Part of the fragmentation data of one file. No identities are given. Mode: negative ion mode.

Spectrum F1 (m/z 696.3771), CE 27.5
MAJOR (over 50%): 61.9883
MINOR (up to 15%): 201.1131

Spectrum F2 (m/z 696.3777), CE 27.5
MAJOR (over 50%): 61.9883

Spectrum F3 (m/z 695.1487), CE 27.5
MAJOR (over 50%): 88.9881
MODERATE (15 to 50%): 60.9930

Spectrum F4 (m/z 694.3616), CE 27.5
MAJOR (over 50%): 61.9883

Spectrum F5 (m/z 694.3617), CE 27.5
MAJOR (over 50%): 61.9883

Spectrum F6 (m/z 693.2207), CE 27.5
MAJOR (over 50%): 531.1652
MODERATE (15 to 50%): 61.9883 273.0765 513.1553 532.1685
MINOR (up to 15%): 116.9287 209.1178 229.0506 445.1642 471.3119 515.1349 530.1573 573.1761 693.2199

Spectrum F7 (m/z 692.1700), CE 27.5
MAJOR (over 50%): 161.0246
MODERATE (15 to 50%): 61.9883 133.0297 629.1735
MINOR (up to 15%): 59.0138 135.0454 162.0281 173.0459 179.0351 630.1771

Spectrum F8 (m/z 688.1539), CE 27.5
MAJOR (over 50%): 61.9883 151.0038 287.0559
MODERATE (15 to 50%): 125.0247 135.0454 168.0065 625.1572
MINOR (up to 15%): 65.0032 107.0140 124.0168 149.9961 169.0131 337.0923 626.1611

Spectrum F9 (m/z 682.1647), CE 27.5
MAJOR (over 50%): 61.9883
MINOR (up to 15%): 255.0299 283.0248 619.1678

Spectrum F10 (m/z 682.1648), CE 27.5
MAJOR (over 50%): 61.9883
MINOR (up to 15%): 255.0297 283.0247 430.0905 619.1680

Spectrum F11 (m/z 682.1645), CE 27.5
MAJOR (over 50%): 61.9883
MINOR (up to 15%): 255.0297 283.0247 285.0403 431.0980 619.1679 620.1719

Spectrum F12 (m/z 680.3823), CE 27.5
MAJOR (over 50%): 61.9883

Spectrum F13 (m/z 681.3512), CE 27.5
MAJOR (over 50%): 119.0504 163.0402
MODERATE (15 to 50%): 61.9883 681.3521
MINOR (up to 15%): 88.9881 120.0537 145.0297 164.0435 271.0608 373.2594

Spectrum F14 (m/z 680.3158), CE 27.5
MAJOR (over 50%): 61.9883

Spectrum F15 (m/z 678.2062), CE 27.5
MAJOR (over 50%): 61.9883
MODERATE (15 to 50%): 151.0039 287.0561
MINOR (up to 15%): 107.0141 135.0454 288.0595 615.2097

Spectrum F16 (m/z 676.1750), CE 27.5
MAJOR (over 50%): 61.9883
MINOR (up to 15%): 145.0297

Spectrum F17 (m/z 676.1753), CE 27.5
MAJOR (over 50%): 61.9883
MINOR (up to 15%): 117.0348 145.0297 613.1785

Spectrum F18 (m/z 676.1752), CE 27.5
MAJOR (over 50%): 61.9883
MINOR (up to 15%): 117.0348 145.0296 613.1784

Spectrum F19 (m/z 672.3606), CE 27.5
MAJOR (over 50%): 61.9883

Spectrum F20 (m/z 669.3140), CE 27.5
MAJOR (over 50%): 108.0219 152.0117 669.3134
MODERATE (15 to 50%): 109.0298 153.0197 371.2440
MINOR (up to 15%): 61.9883 71.0138 85.0296 95.0139 116.9288 171.1031 341.2328 373.2594

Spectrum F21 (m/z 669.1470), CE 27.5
MAJOR (over 50%): 88.9881
MODERATE (15 to 50%): 60.9931
MINOR (up to 15%): 61.9883 108.0218 109.0298 152.0117 153.0197 271.0609 371.2437 373.2601

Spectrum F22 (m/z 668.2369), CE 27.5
MAJOR (over 50%): 61.9883

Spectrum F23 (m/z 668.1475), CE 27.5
MAJOR (over 50%): 61.9883
MODERATE (15 to 50%): 605.1509
MINOR (up to 15%): 255.0297 283.0246 285.0401 430.0900 606.1547

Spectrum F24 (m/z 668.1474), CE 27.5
MAJOR (over 50%): 61.9883
MINOR (up to 15%): 255.0296 283.0247 285.0403 431.0981 605.1511

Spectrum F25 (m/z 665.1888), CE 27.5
MAJOR (over 50%): 503.1346
MODERATE (15 to 50%): 61.9883 145.0296 485.1236 504.1376
MINOR (up to 15%): 117.0350 119.0503 121.0297 271.0611 273.0769 373.1086 417.1354 545.1447 665.1896

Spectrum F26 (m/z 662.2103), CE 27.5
MAJOR (over 50%): 61.9883

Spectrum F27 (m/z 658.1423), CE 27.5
MAJOR (over 50%): 61.9883 135.0453 151.0038 287.0559 595.1455
MODERATE (15 to 50%): 107.0140
MINOR (up to 15%): 65.0032 83.0139 125.0247 145.0297 175.0037 288.0593 307.0824 596.1486

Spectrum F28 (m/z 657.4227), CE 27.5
MAJOR (over 50%): 150.0688 495.3687
MODERATE (15 to 50%): 179.1079 209.1184 496.3722
MINOR (up to 15%): 61.9883 149.0610 151.0039 163.0766 164.0844 210.1218 211.1352 287.0561 480.3454

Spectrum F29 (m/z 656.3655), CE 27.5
MAJOR (over 50%): 61.9883
MINOR (up to 15%): 78.9590

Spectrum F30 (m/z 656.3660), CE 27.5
MAJOR (over 50%): 61.9883

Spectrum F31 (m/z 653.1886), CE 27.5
MAJOR (over 50%): 271.0609
MODERATE (15 to 50%): 119.0504 151.0038
MINOR (up to 15%): 61.9883 63.0239 65.0032 83.0139 93.0347 107.0140 165.0194 169.0147 177.0194 209.1183 272.0642

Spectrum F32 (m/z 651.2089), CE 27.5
MAJOR (over 50%): 230.0583 489.1546 651.2090
MODERATE (15 to 50%): 215.0350 227.0349 473.1237 488.1473
MINOR (up to 15%): 61.9883 231.0637 241.0509 242.0583 243.0659 474.1272 490.1587

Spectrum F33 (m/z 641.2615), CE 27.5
MAJOR (over 50%): 61.9883
MINOR (up to 15%): 59.0138 119.0504 125.0246 137.0247 151.0039 165.0195 168.0066 271.0610 272.0644 273.0666 479.2071 579.1500 641.2639

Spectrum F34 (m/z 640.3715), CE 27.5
MAJOR (over 50%): 61.9883

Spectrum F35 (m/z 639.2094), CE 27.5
MAJOR (over 50%): 271.0608
MODERATE (15 to 50%): 61.9883 119.0504 151.0038
MINOR (up to 15%): 65.0032 83.0138 93.0347 107.0140 125.0245 177.0193 179.1076 272.0642 367.1397 639.2120

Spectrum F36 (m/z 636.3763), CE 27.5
MAJOR (over 50%): 61.9883

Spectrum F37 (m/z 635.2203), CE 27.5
MAJOR (over 50%): 473.1664
MODERATE (15 to 50%): 61.9872 71.0127 99.0075 113.0231 179.1078 249.0613 283.0247 285.0401 431.0977 455.1554 635.2226
MINOR (up to 15%): 85.0283 474.1701

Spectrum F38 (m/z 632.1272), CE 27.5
MAJOR (over 50%): 135.0454 151.0038 569.1303
MODERATE (15 to 50%): 61.9883 107.0140 125.0246 287.0560
MINOR (up to 15%): 65.0033 161.0245 175.0038 285.0400 303.0511 304.0542 570.1341

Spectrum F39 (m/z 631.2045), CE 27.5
MAJOR (over 50%): 151.0039 271.0610 287.0561
MODERATE (15 to 50%): 119.0487 125.0229 259.0610
MINOR (up to 15%): 107.0123 134.0614 135.0436 243.0659 272.0645 288.0598 359.1349 595.1461

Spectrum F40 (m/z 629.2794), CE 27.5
MAJOR (over 50%): 115.9208 116.9286 629.2792
MODERATE (15 to 50%): 99.9259
MINOR (up to 15%): 59.0137 61.9883 96.9695 100.9268 100.9326 117.9289 551.2466 552.2521 569.2578 599.2673

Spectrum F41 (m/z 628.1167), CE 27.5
MAJOR (over 50%): 300.0274 565.1202
MODERATE (15 to 50%): 161.0246 255.0297 271.0245 566.1237
MINOR (up to 15%): 59.0138 61.9883 133.0296 151.0039 178.9986 243.0297 272.0287 301.0318

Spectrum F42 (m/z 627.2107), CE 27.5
MAJOR (over 50%): 627.2104
MODERATE (15 to 50%): 495.1671 551.1930
MINOR (up to 15%): 452.1483 481.1498 496.1707 508.1793 536.1689 540.1682 552.1959 572.1557 586.1725 595.1832 596.1855

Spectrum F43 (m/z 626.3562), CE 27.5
MAJOR (over 50%): 61.9883
MINOR (up to 15%): 59.0138 137.0244 197.1183 198.1218 209.1182 210.1219

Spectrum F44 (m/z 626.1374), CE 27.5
MAJOR (over 50%): 61.9883
MODERATE (15 to 50%): 563.1407
MINOR (up to 15%): 255.0296 283.0246 285.0402 430.0897 431.0964 564.1447

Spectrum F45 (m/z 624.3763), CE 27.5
MAJOR (over 50%): 61.9883

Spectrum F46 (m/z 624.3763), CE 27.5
MAJOR (over 50%): 61.9883

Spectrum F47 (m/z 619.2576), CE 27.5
MAJOR (over 50%): 459.1823 533.2186 619.2574
MODERATE (15 to 50%): 460.1857 473.1981 518.1955 534.2220
MINOR (up to 15%): 78.9591 255.2334 416.1633 474.2037 519.1979 532.2112 587.2289

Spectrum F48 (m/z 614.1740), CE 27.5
MAJOR (over 50%): 61.9883
MINOR (up to 15%): 259.0609

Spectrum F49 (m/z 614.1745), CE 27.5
MAJOR (over 50%): 61.9883
MINOR (up to 15%): 59.0138 107.0140 119.0504 125.0247 151.0039 271.0611 551.1765

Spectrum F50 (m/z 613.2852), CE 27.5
MAJOR (over 50%): 115.9209 116.9287 613.2850
MODERATE (15 to 50%): 99.9259
MINOR (up to 15%): 59.0136 100.9337 117.9290 535.2520 536.2595 553.2642 583.2709

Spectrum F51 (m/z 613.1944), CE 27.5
MAJOR (over 50%): 271.0610
MODERATE (15 to 50%): 119.0505 151.0039
MINOR (up to 15%): 61.9883 65.0033 83.0139 93.0347 107.0141 125.0246 153.0923 177.0195 272.0645 341.1241 613.1939

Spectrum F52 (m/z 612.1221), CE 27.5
MAJOR (over 50%): 61.9883
MODERATE (15 to 50%): 145.0297 255.0298 284.0325 549.1240
MINOR (up to 15%): 59.0137 71.0138 75.0088 117.0348 125.0245 161.0246 227.0351 285.0387 550.1271

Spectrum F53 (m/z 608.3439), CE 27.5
MAJOR (over 50%): 61.9883

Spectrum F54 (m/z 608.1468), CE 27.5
MAJOR (over 50%): 61.9883
MINOR (up to 15%): 161.0246

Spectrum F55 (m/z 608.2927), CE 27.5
MAJOR (over 50%): 61.9883

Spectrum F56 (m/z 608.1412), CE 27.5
MAJOR (over 50%): 61.9883
MINOR (up to 15%): 527.1332 545.1458

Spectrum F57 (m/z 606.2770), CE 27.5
MAJOR (over 50%): 61.9883
MINOR (up to 15%): 59.0138

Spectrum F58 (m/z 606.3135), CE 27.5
MAJOR (over 50%): 61.9883

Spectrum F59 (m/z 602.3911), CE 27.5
MAJOR (over 50%): 61.9883

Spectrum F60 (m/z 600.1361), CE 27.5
MAJOR (over 50%): 61.9883

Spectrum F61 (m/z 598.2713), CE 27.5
MAJOR (over 50%): 61.9883
MODERATE (15 to 50%): 189.0557
MINOR (up to 15%): 59.0137 71.0139 75.0087 85.0295 177.0406 581.2085

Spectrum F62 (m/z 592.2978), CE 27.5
MAJOR (over 50%): 61.9883
MINOR (up to 15%): 59.0138

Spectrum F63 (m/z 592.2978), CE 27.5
MAJOR (over 50%): 61.9883
MODERATE (15 to 50%): 59.0138

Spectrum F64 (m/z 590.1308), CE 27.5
MAJOR (over 50%): 61.9883
MINOR (up to 15%): 509.1254 527.1343 528.1403

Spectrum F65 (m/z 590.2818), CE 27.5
MAJOR (over 50%): 61.9883
MINOR (up to 15%): 88.9881

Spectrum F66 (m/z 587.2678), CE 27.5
MAJOR (over 50%): 115.9209 116.9287 587.2690
MODERATE (15 to 50%): 99.9259 487.3427
MINOR (up to 15%): 59.0137 61.9883 87.0089 96.9697 99.0088 117.9291 488.3477 557.2556 569.2576

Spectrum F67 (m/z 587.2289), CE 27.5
MAJOR (over 50%): 230.0583 489.1552 587.2288
MODERATE (15 to 50%): 215.0350
MINOR (up to 15%): 59.0138 61.9883 227.0348 231.0632 242.0582 243.0658 258.0894 446.1377 473.1233 490.1583

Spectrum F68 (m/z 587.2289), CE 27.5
MAJOR (over 50%): 230.0583 489.1551 587.2264
MODERATE (15 to 50%): 215.0350
MINOR (up to 15%): 115.9208 116.9287 227.0350 231.0629 243.0660 258.0894 313.1446 473.1234 488.1477 490.1583

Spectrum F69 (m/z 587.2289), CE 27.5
MAJOR (over 50%): 230.0583 587.2285
MODERATE (15 to 50%): 215.0350 489.1549
MINOR (up to 15%): 61.9883 227.0350 231.0643 242.0582 243.0659 258.0892 313.1441 473.1234 488.1464 490.1595

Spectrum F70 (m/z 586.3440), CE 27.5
MAJOR (over 50%): 61.9883
MINOR (up to 15%): 96.9601

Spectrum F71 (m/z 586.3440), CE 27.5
MAJOR (over 50%): 61.9883
MINOR (up to 15%): 96.9601

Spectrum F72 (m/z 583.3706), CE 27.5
MAJOR (over 50%): 61.9883
MODERATE (15 to 50%): 523.3478
MINOR (up to 15%): 59.0138 71.0138 85.0296 101.0246 361.2961 524.3513

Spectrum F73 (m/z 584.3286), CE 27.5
MAJOR (over 50%): 61.9883
MINOR (up to 15%): 524.3508

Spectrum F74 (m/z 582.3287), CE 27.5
MAJOR (over 50%): 61.9883

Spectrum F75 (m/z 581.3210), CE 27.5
MAJOR (over 50%): 61.9883

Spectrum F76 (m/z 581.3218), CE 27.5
MAJOR (over 50%): 61.9883

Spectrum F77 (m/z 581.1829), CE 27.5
MAJOR (over 50%): 78.9591 196.8949 581.1823
MODERATE (15 to 50%): 115.9209 116.9287 152.9960 179.8923 180.9005 236.9260
MINOR (up to 15%): 99.9259 171.0066 235.9179 310.9634 563.1718

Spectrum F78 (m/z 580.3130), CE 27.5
MAJOR (over 50%): 61.9883
MINOR (up to 15%): 59.0138 75.0088

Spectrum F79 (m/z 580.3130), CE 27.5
MAJOR (over 50%): 61.9883

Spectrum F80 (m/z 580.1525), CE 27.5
MAJOR (over 50%): 61.9883
MODERATE (15 to 50%): 116.9288

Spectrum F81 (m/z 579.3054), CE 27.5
MAJOR (over 50%): 61.9883

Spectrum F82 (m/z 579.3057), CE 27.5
MAJOR (over 50%): 61.9883

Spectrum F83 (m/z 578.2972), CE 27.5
MAJOR (over 50%): 61.9883
MINOR (up to 15%): 59.0138

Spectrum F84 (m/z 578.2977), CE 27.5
MAJOR (over 50%): 61.9883
MINOR (up to 15%): 59.0137

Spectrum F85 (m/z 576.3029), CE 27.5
MAJOR (over 50%): 61.9883

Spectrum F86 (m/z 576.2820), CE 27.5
MAJOR (over 50%): 61.9883
MINOR (up to 15%): 59.0137

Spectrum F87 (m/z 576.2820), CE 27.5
MAJOR (over 50%): 61.9883
MINOR (up to 15%): 59.0138 517.3168

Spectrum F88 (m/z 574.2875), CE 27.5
MAJOR (over 50%): 61.9883

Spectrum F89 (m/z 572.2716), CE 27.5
MAJOR (over 50%): 61.9883
MINOR (up to 15%): 59.0138 513.2839

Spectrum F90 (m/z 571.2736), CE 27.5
MAJOR (over 50%): 115.9209 571.2776
MODERATE (15 to 50%): 99.9259
MINOR (up to 15%): 59.0138 61.9883 96.9698 116.9209 116.9287 221.1914 265.1812 283.1912 287.2227 471.3468 511.3430

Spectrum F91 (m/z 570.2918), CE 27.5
MAJOR (over 50%): 61.9883
